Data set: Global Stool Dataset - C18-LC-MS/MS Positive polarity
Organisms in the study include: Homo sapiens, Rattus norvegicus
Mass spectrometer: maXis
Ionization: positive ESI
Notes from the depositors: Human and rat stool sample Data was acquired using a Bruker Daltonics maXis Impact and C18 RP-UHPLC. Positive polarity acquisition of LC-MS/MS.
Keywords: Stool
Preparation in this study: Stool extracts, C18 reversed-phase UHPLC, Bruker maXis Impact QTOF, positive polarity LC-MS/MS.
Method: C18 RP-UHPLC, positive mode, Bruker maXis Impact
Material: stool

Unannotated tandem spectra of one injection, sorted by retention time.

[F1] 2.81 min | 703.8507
127.0865:15 129.1023:57 143.1174:27 155.0786:40 169.0987:23 171.0741:51 186.1243:35 189.0859:100 190.0912:17 204.0928:14 226.1179:25 230.1150:21 268.1308:17 269.1317:15 283.1288:15 311.1657:23 339.1667:41 353.1542:15 368.1965:33 396.1834:36 468.2016:15 481.1845:14 533.7632:23 534.2577:19 618.7986:67 619.3001:55 619.8001:14 653.3415:23

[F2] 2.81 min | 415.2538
98.0605:30 110.0690:31 116.0709:100 120.0790:26 129.1021:65 130.0506:25 130.0854:32 136.0760:32 143.1177:26 159.0756:48 159.1067:34 173.1274:79 183.1135:70 184.1138:28 186.0898:22 187.0670:48 187.1072:30 187.1368:36 197.1255:26 201.1222:99 202.1246:28 215.1384:77 223.1114:27 230.1485:30 255.1386:24 272.1657:27 282.1776:40 383.1949:26

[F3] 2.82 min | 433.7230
110.0714:100 120.0816:36 129.1023:34 132.1010:28 143.1188:44 160.0952:25 182.1293:27 183.1176:42 185.0920:23 185.1646:35 187.1061:42 188.0690:23 189.1235:33 205.0994:28 210.1229:33 213.0835:20 235.1236:31 237.1332:21 258.1525:20 262.1244:24 263.1385:20 265.1231:23 279.1071:20 299.1429:22 320.1666:52 347.1802:28 348.1647:40 365.1969:23

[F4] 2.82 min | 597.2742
110.0711:4 120.0832:5 125.0813:5 126.0575:6 132.1043:5 145.0581:5 148.0556:4 155.0829:5 166.0843:4 167.0932:4 173.0925:4 204.0793:4 215.1072:4 228.1157:4 229.1210:5 235.1059:5 263.1010:7 284.1284:4 287.1340:4 291.1455:9 292.1462:4 398.1677:5 413.2250:4 449.1335:4 483.1806:5 526.2360:4 595.2930:4 597.2717:100

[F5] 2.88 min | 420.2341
93.0457:15 110.0707:100 129.1022:47 136.0762:23 141.1042:15 152.1475:14 155.0751:16 156.0759:15 157.1329:17 165.0616:17 167.0703:14 167.0862:14 187.1062:15 194.1257:20 195.1125:15 201.1202:21 203.1241:18 209.1386:19 225.0957:21 253.0953:45 254.0947:14 326.2076:24 336.1250:24 343.6753:18 359.2579:16 364.1282:34 365.1216:15 382.1375:47

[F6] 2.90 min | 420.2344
96.0478:20 102.0580:21 110.0712:100 120.0793:40 126.0533:27 129.1023:68 130.1071:28 136.0749:28 147.1124:30 156.0742:35 158.0983:25 159.0784:25 183.1094:33 189.0974:20 209.1375:39 215.1395:25 225.0983:26 229.1551:51 235.1104:22 244.1149:21 253.0840:30 279.1244:26 326.2133:37 342.1496:21 364.1211:63 382.1306:31 391.2267:21 401.1778:26

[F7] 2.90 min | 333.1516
110.0710:22 119.0381:9 120.0809:21 126.0899:16 127.0905:11 129.1027:14 132.1032:15 136.0469:9 138.0878:9 142.1234:10 162.0511:20 164.1131:12 168.0730:9 172.0754:9 172.1336:14 173.1290:17 183.1515:9 187.1000:9 187.1406:9 188.1747:9 192.1127:11 201.1193:10 219.1323:9 225.1003:12 254.1667:9 256.1375:10 331.1317:12 333.1508:100

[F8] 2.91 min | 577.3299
110.0702:13 116.0694:16 136.0730:12 141.1022:24 169.0955:64 181.1028:12 187.1054:13 191.1029:13 195.1093:11 197.1268:11 201.1207:13 212.0989:12 213.1217:100 214.1271:13 215.1421:11 258.1411:13 266.1480:42 286.1425:12 291.1444:23 292.1441:12 294.1829:14 299.1505:13 312.1478:14 337.2203:17 365.2184:19 465.1767:11 506.2962:14 575.2912:13

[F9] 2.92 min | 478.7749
101.0713:8 110.0718:16 115.0871:15 120.0818:12 129.1011:49 130.0484:9 141.1055:8 146.0571:8 156.0762:13 171.1116:9 189.0872:8 198.1227:26 199.1076:12 200.1393:10 201.1221:9 210.1575:8 217.1186:100 218.1222:10 226.1189:99 227.1207:15 243.1432:9 280.1350:9 291.1445:11 325.1866:51 326.1864:10 394.2057:14 412.2144:13 453.2793:12

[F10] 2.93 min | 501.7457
102.0554:30 110.0694:29 115.0512:27 116.0721:41 127.0824:29 141.0672:26 156.0751:40 157.0596:32 157.0973:27 175.1232:33 181.0585:50 183.1156:56 186.1201:29 187.1056:66 199.0716:30 201.1236:75 212.1291:31 215.1112:31 217.0821:100 218.0847:27 232.1435:33 244.0924:57 245.0767:77 258.1437:31 315.1291:51 357.1817:30 381.1754:32 416.2618:28

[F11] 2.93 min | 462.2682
110.0701:84 120.0791:32 126.0539:29 129.1043:65 143.1216:35 147.1135:46 150.0571:29 167.0876:45 173.1276:54 178.1302:36 187.1026:40 195.0818:31 199.1809:41 201.1178:42 206.1066:33 218.1465:62 229.1195:38 231.0984:33 244.1281:42 244.1630:29 247.1125:39 252.1053:100 260.1071:34 263.1293:32 281.1591:29 291.1411:61 337.1953:52 365.1945:41

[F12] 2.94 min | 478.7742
110.0718:8 115.0860:20 129.1015:37 155.1179:5 171.1109:8 183.1122:11 183.1472:8 197.1253:6 198.1235:26 199.1060:11 200.1371:10 210.1571:8 217.1178:100 218.1206:8 226.1170:90 227.1198:17 228.1304:6 228.1695:8 239.1463:5 243.1439:5 297.1601:5 297.1900:7 325.1858:26 379.1589:5 394.2072:13 412.2170:10 453.2791:7 477.2448:6

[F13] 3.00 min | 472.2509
110.0701:100 120.0793:37 129.1014:55 130.0862:38 136.0704:19 156.0752:18 157.1337:70 158.0956:19 159.0778:19 185.0536:22 187.0703:24 187.1074:21 191.0830:23 200.1340:19 208.0990:25 212.0993:36 215.1361:19 217.0794:29 226.1190:18 245.0805:19 253.0947:35 257.1344:18 279.1633:24 285.1364:28 339.1398:20 350.1115:27 367.1340:37 368.1288:20

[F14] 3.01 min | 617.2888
102.0529:32 127.0888:39 141.1045:51 143.0816:51 155.0818:100 169.0964:60 171.0764:59 185.0907:35 211.1065:33 217.1139:43 228.1328:35 229.1143:35 241.0855:34 244.1278:84 245.1104:34 263.0999:39 268.1311:36 300.1154:70 329.1508:35 383.1937:34 389.1255:35 414.1953:87 438.1982:41 456.2131:46 511.2470:40 527.2640:33 540.0038:36 615.2798:77

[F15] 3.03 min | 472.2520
101.0730:17 110.0706:48 116.0696:21 120.0786:35 129.1019:36 132.0992:20 155.1169:20 157.1319:29 165.0554:37 169.0937:18 173.0958:18 185.1259:20 197.1247:17 200.1398:24 201.1199:24 203.0669:17 213.1246:19 215.1358:18 217.0843:26 222.1109:100 229.1176:19 230.1326:16 236.1269:29 246.0967:17 260.1088:16 293.1778:31 367.1320:17 383.1861:18

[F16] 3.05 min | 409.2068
102.0548:13 108.0447:16 110.0700:20 120.0797:48 129.1030:51 136.0749:28 143.1151:15 164.1061:28 165.1079:14 175.1188:23 187.1066:23 194.1196:14 196.1330:17 197.1293:19 201.1208:15 210.1119:15 212.1269:26 213.1295:18 227.1300:14 230.1384:34 233.1616:19 235.1186:19 250.1146:22 276.1486:16 287.1411:18 323.1947:51 371.2159:30 407.1893:100

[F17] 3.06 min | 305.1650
103.0522:8 110.0692:9 111.0936:15 120.0811:44 127.0876:6 128.1066:9 129.1019:100 130.0870:11 130.1048:15 139.0882:17 140.0725:6 144.1421:6 147.1115:10 156.1110:8 159.0514:7 163.0871:6 166.0858:9 167.0783:7 173.1277:51 174.1310:9 184.1073:37 208.1086:6 209.0901:46 210.0833:9 226.1183:27 227.1031:8 244.1288:9 294.1802:6

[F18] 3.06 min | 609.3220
129.1013:86 147.1126:13 173.1272:99 184.1070:21 201.1234:38 205.0955:19 209.0926:26 210.0906:18 216.0983:16 226.1170:62 244.1284:100 245.1355:19 253.1219:14 262.1377:18 265.1094:15 277.1526:16 294.1769:41 307.1595:15 316.1485:44 328.1517:14 329.1650:16 331.1579:14 346.1566:13 355.1864:14 391.1864:14 409.2059:32 591.3033:15 609.3216:60

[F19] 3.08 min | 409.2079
110.0694:21 119.0481:12 120.0796:43 129.1030:40 136.0760:52 137.0791:9 148.0570:12 150.0936:10 156.0736:13 167.0877:10 169.1309:12 182.0798:10 187.1049:19 194.1141:11 197.1295:19 203.0977:11 212.1257:13 213.0842:11 213.1306:15 230.1352:10 233.1627:10 245.1646:10 250.1165:15 251.1027:17 310.1796:11 323.2029:24 353.2083:9 407.1889:100

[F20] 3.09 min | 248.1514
103.0540:9 104.0616:4 107.0489:9 110.0960:5 112.1118:21 113.0471:5 113.0704:14 119.0484:9 120.0557:10 121.0618:4 131.0485:18 153.0979:7 154.0770:8 155.1174:54 156.1221:6 178.0754:11 179.0853:8 181.0658:8 182.0708:8 197.0613:5 197.0976:7 207.0796:9 210.0674:24 211.0715:10 212.1770:5 225.0904:100 226.0941:19 229.2031:4

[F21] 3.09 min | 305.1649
101.1068:7 103.0555:6 110.0683:6 112.0761:6 112.1107:7 120.0813:28 127.0862:8 128.1066:19 129.1019:100 130.1055:9 139.0877:10 147.1112:14 151.0858:7 155.1186:7 164.0730:6 166.0878:9 173.1268:41 174.1272:7 184.1077:17 195.1065:7 201.1250:9 208.1026:7 209.0908:28 210.0956:7 226.1196:23 227.1018:7 244.1263:15 294.1812:10

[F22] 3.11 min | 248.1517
103.0543:11 104.0607:7 107.0485:12 112.1124:31 113.0712:15 113.1152:6 119.0501:9 120.0561:7 131.0493:23 141.0707:7 147.0436:7 155.1171:68 156.1229:8 178.0763:7 179.0848:12 181.0622:15 182.0708:13 197.0597:6 197.0940:7 197.1291:7 207.0816:12 210.0665:24 211.0717:9 223.0735:6 225.0902:100 226.0932:22 227.0979:6 229.1994:11

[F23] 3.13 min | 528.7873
129.1022:97 143.0439:18 143.1167:14 168.0764:11 171.1145:20 183.1121:12 185.0556:58 186.0851:15 187.1077:76 188.1080:15 195.0380:12 202.0810:35 212.1393:13 213.0486:20 225.1259:14 230.0755:100 230.1496:41 231.0787:12 231.1521:13 242.1518:15 272.1614:12 280.1286:11 298.1387:18 299.1720:16 315.2033:17 326.1343:11 343.1625:12 383.1935:11

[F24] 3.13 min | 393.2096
110.0707:5 116.0732:2 120.0808:5 129.1018:3 136.0760:3 141.0733:2 159.0903:2 166.0629:2 185.1625:2 187.1080:2 189.0874:2 201.1191:3 211.0751:2 216.0884:22 217.0905:4 218.1084:2 228.1306:2 230.1021:3 234.1138:3 240.0861:12 246.0999:4 247.1046:2 258.0956:2 272.1123:3 279.1378:3 300.1071:11 301.1087:2 393.2099:100

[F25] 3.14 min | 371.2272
102.0527:26 110.0695:100 120.0813:39 124.0734:25 129.0654:35 129.0989:48 136.0766:37 139.0373:36 140.0452:28 156.0744:25 156.0959:26 161.1314:29 162.0920:42 164.1085:40 167.0896:25 173.1274:49 178.0863:25 196.1420:34 197.1008:27 201.1182:28 214.1567:26 217.0815:33 227.1127:28 270.1644:29 272.1282:28 292.1360:24 307.1817:25 326.1665:34

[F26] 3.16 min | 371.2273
110.0697:100 120.0802:65 127.0474:32 129.0668:79 129.1012:41 132.1003:41 133.0846:46 136.0794:76 139.0395:32 139.0963:31 147.1156:41 156.1050:36 162.0564:40 165.1065:32 169.1353:37 170.0577:33 175.1165:41 177.1108:38 195.1097:34 196.1442:91 197.1278:71 200.1354:38 201.1200:32 209.1006:41 214.1505:48 215.1386:49 224.1137:32 319.1894:35

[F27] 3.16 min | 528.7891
110.0697:15 129.1029:100 131.1205:15 136.0730:20 159.0850:15 168.0762:17 179.1210:15 184.1075:16 185.0542:27 186.0886:24 187.1083:73 188.1066:18 195.0385:24 201.1252:28 202.0816:24 203.1005:25 212.0667:24 213.0497:26 215.1419:16 226.1526:19 230.0775:87 230.1508:45 231.1448:19 272.1573:18 282.1474:18 298.1422:31 383.1966:18 526.2527:16

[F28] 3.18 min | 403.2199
110.0708:26 112.0853:22 115.0878:22 120.0815:100 121.0839:20 127.0503:26 127.0871:16 129.1026:76 144.0761:16 157.0981:49 158.0924:67 169.0994:22 172.0715:69 172.1095:32 175.1187:51 177.1024:48 205.0977:17 215.0803:16 215.1133:35 231.1507:17 232.1405:32 257.0905:20 262.1180:17 274.1196:33 319.1406:27 362.1819:31 379.2118:22 401.1927:19

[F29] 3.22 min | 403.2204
110.0718:57 112.0900:35 116.0701:51 120.0801:100 121.0820:30 129.1023:72 136.0732:33 141.0612:33 141.1021:32 144.0745:46 150.0896:25 157.0971:34 158.0924:46 170.0608:30 172.0699:40 172.1081:26 173.0923:25 175.1199:65 177.1000:43 188.0729:28 209.0920:28 215.1155:68 232.1410:36 244.1323:28 245.1162:32 252.1226:35 319.1407:29 379.2085:31

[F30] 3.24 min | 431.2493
102.0561:24 110.0706:20 118.0855:21 120.0799:67 129.1019:41 132.1001:29 136.0753:35 141.1046:22 143.1185:42 157.1344:100 161.1258:30 170.0614:23 173.1270:45 183.1111:69 184.1133:21 185.1276:40 185.1605:39 187.0746:23 197.1262:30 201.1244:31 211.1087:20 215.1406:19 221.1278:26 229.1185:87 229.1548:73 237.1213:20 243.1352:68 258.1790:22

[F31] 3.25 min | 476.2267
110.0698:29 116.0700:46 120.0816:55 129.1035:79 130.0553:26 130.0851:25 136.0740:98 159.0795:33 160.0800:28 171.1488:48 187.0672:40 187.1035:30 187.1435:26 199.1447:29 200.1319:25 201.1218:100 215.1350:38 221.0786:28 222.1099:25 223.1541:45 229.1519:30 251.1027:26 261.1266:35 263.1376:39 269.1605:24 279.1374:35 294.1839:32 316.1212:27

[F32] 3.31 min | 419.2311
110.0718:30 112.0843:29 115.0888:21 120.0814:80 129.1047:74 130.0651:21 138.0552:22 143.1180:21 146.0580:32 155.0810:29 156.0793:26 157.1014:22 159.0911:27 169.1342:100 170.0619:23 188.0723:25 195.0786:26 197.1297:45 199.1094:38 201.1264:38 203.1117:34 215.0858:24 217.1365:50 219.1020:21 230.1180:23 235.1092:39 245.1282:40 272.1615:72

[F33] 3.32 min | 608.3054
116.0730:12 120.0844:12 122.0612:16 127.0890:27 129.0991:15 136.0770:16 141.1024:17 169.0983:22 175.0739:12 185.0525:14 186.1232:100 187.1082:19 191.1146:12 214.1192:40 215.1128:17 217.0821:14 227.0968:12 229.1196:14 244.0923:16 245.0796:23 252.1340:14 270.1098:13 315.1312:13 316.1468:12 329.1457:20 416.2625:12 458.1911:16 606.2890:12

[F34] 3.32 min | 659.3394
129.1020:11 132.1027:10 158.0993:10 185.0539:12 186.0854:9 187.0712:10 200.1421:10 202.0804:14 211.1062:12 212.0686:9 213.1239:11 215.1407:16 230.0768:100 242.1520:13 244.0937:12 252.1329:12 255.1517:9 294.1728:10 298.1405:16 299.1712:32 315.1702:19 317.1828:18 326.1418:11 343.1611:22 426.1956:9 448.2519:10 454.1978:12 545.3140:10

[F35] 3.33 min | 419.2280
110.0718:47 116.0701:32 120.0818:56 129.1009:25 136.0778:28 142.0878:23 153.1082:25 157.1317:24 159.0906:72 162.1149:38 166.0843:25 167.0816:26 169.0894:26 169.1339:100 170.0624:40 173.1273:23 183.1185:33 197.1307:37 213.0499:26 217.1328:37 231.1747:26 240.1292:23 241.1470:38 245.1311:67 265.1150:25 268.1628:23 272.1635:53 415.1953:24

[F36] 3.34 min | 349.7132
95.0583:3 112.0863:8 115.0868:7 120.0811:4 127.1242:3 138.0661:4 143.0823:4 157.1075:3 167.0898:5 169.1324:7 183.1478:3 185.1028:19 194.1181:7 196.1431:3 211.1495:15 212.1522:4 215.1040:4 215.1384:6 225.1667:4 228.1714:6 236.1380:4 253.1651:100 254.1686:16 270.1918:29 271.1929:8 295.1277:6 299.2153:9 341.2656:10

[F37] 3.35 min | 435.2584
110.0678:14 120.0792:13 127.0483:10 129.1019:38 130.0878:16 147.1120:19 183.1118:18 185.1635:100 186.1230:19 186.1656:14 197.1280:18 199.1070:85 204.1329:63 205.1380:10 213.1575:12 215.1365:25 227.1017:83 228.1071:15 283.1397:14 285.1546:12 301.1509:33 318.1759:37 319.1783:14 329.1787:25 339.1617:12 340.1861:21 414.2306:15 431.2617:29

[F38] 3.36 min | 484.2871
110.0691:41 120.0411:33 120.0817:72 129.1022:72 130.0653:47 136.0756:67 140.0683:27 141.0977:30 155.0834:33 156.0738:45 160.0774:32 164.1057:35 165.0646:27 169.0943:53 173.1257:32 181.0554:50 185.1619:28 199.0683:27 199.1095:29 209.1284:34 217.1193:32 222.1093:30 229.1489:42 258.1400:37 300.1579:39 341.1945:27 481.2246:100 482.2194:40

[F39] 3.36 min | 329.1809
110.0709:15 112.0839:14 120.0813:19 122.0737:10 128.1051:16 129.1020:23 131.0833:12 136.0780:12 138.0868:14 144.0802:12 166.0600:17 167.0924:15 170.0939:15 173.1279:100 178.1344:17 179.0418:10 196.0655:11 199.1770:12 207.1108:11 213.1023:13 216.0632:14 221.1386:11 227.0073:10 228.0945:10 235.1460:10 245.1255:12 282.1323:12 312.1944:12

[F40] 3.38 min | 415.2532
110.0710:50 115.0915:39 120.0792:71 128.1076:45 129.1008:78 130.0637:37 130.0838:65 133.0836:100 143.1179:42 147.1141:61 159.1119:39 173.1287:47 175.1179:40 177.1128:58 185.1622:56 187.1037:37 197.1265:54 199.1800:39 201.1186:43 213.1574:42 215.1365:50 216.1190:86 226.1140:46 229.1520:39 230.1561:45 251.1431:42 254.1095:67 278.1584:36

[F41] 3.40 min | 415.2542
89.0582:50 110.0717:54 116.0674:43 120.0787:66 130.0866:37 133.0842:100 136.0758:40 145.0502:47 145.0647:43 159.1103:60 166.0877:41 173.1269:39 177.1118:43 181.1347:33 185.1669:40 186.1217:38 195.1067:47 199.1030:46 199.1753:36 201.1206:35 202.1048:98 215.1378:34 216.1221:57 223.1246:34 226.1160:35 229.1522:84 239.1194:66 269.0822:42

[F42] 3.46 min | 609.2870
120.0808:100 129.1013:22 143.1186:30 159.1037:21 173.1270:60 189.0858:31 201.1222:44 202.1226:28 203.0663:28 207.1111:36 215.1402:21 229.1536:22 235.1075:50 258.1418:28 260.0863:23 270.1438:36 275.1712:21 284.1574:35 300.1653:28 332.1228:26 345.1677:40 350.1292:26 371.1810:29 373.1643:34 407.1534:32 492.2467:41 493.2451:21 520.2280:23

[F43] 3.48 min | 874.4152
187.0698:4 189.1240:5 213.0874:14 214.0945:4 229.1517:4 284.1227:10 286.1405:9 314.1329:6 326.0992:5 343.1228:5 355.1557:5 365.1507:5 373.1729:5 383.1944:6 401.2031:100 402.2040:16 403.2017:5 411.1854:5 438.2041:4 456.2088:13 474.2102:5 502.2520:13 503.2503:5 553.2570:9 757.3400:8 758.3320:4 838.4041:4 874.4166:20

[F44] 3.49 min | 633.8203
120.0821:22 129.1006:63 143.1181:27 144.0819:19 159.0799:27 171.1120:20 175.0938:19 185.1275:20 187.0729:51 187.1069:100 188.1098:21 197.1023:22 201.1230:22 215.1364:21 229.1530:43 245.1133:23 249.1238:18 256.1328:18 259.0940:24 300.1530:32 301.1597:25 302.1453:25 317.1179:21 339.1642:18 341.1819:19 357.1838:18 357.2491:18 380.1662:19

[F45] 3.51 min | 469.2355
110.0692:16 120.0793:44 126.0556:12 129.1010:100 132.1010:17 136.0743:11 155.0789:14 156.0116:17 166.0924:12 175.1168:12 181.1018:11 182.0879:11 183.0757:19 185.1258:13 189.0847:13 199.1069:13 200.1042:25 201.1269:20 213.0892:11 226.0767:14 229.1509:24 235.1058:28 245.0955:14 267.1133:12 276.1694:11 283.1451:12 345.1775:12 377.2178:11

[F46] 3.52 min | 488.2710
110.0689:40 120.0820:37 123.0445:20 129.1013:23 137.0621:21 145.0609:24 155.0831:22 156.0799:27 173.0550:100 174.0595:20 186.0854:21 187.1042:20 201.1203:27 205.0964:21 215.1395:32 216.0968:29 217.0806:27 218.0869:21 222.1129:58 223.1163:23 236.1259:31 244.0929:75 245.0776:22 245.1838:24 271.1636:19 380.1719:19 471.2442:30 488.2702:55

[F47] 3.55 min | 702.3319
132.0658:51 197.1250:27 213.1232:35 215.1411:27 226.1272:28 227.1038:33 229.1186:33 240.1318:43 241.1184:55 245.1560:29 258.1433:52 285.0224:34 286.1384:100 287.1347:27 327.0968:29 353.2199:27 354.2023:31 402.1676:29 417.1950:29 427.2560:37 430.2000:47 440.1820:43 458.1882:78 525.2595:36 543.2781:71 571.2703:65 572.2670:30 702.3304:43

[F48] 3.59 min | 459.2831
110.0700:24 116.0693:29 120.0821:21 129.1026:23 133.0857:100 136.0762:52 143.1208:12 147.0438:55 148.0476:21 152.0741:16 156.0765:19 159.0875:21 169.1353:13 177.1112:43 197.1268:13 201.1248:22 205.1017:14 206.1172:23 209.0953:15 215.1419:14 217.0751:12 221.1321:15 222.1137:58 223.1139:23 240.1336:14 293.1842:17 310.2151:21 311.2176:17

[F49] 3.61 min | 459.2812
110.0692:23 120.0788:26 129.1029:20 132.1032:32 133.0856:53 136.0771:74 147.0419:26 169.1338:59 171.1163:19 177.1122:33 179.1238:18 189.0860:20 195.1142:22 197.1223:20 201.1200:26 205.0990:21 206.1167:27 215.1395:100 216.1403:23 217.0845:20 217.1360:26 222.1128:34 230.0853:16 243.1304:16 251.1553:18 260.0865:15 293.1899:23 310.2106:20

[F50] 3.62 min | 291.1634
98.0608:12 110.0727:11 114.1038:14 115.0879:12 119.0476:9 120.0824:11 130.0654:11 131.1297:35 147.0417:9 157.1095:32 158.0091:11 186.0331:15 201.0576:18 207.0803:19 223.0743:11 225.0898:9 234.0678:13 235.0762:29 249.0945:9 252.0788:15 253.0825:18 261.0512:10 263.0702:11 267.1000:22 268.1044:10 277.0879:22 278.0583:100 279.0628:16

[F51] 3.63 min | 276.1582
98.0586:11 107.0496:13 114.1037:12 120.0809:10 131.1297:39 133.1033:13 143.0488:10 144.0552:15 145.0652:10 157.1070:29 161.0563:11 163.0511:10 171.0450:20 179.0859:13 191.0863:12 207.0810:36 218.0697:10 219.0805:36 223.0681:12 234.1335:13 235.0753:43 237.0905:19 247.0744:36 248.0778:18 263.0706:91 264.0744:19 265.0872:100 266.0894:17
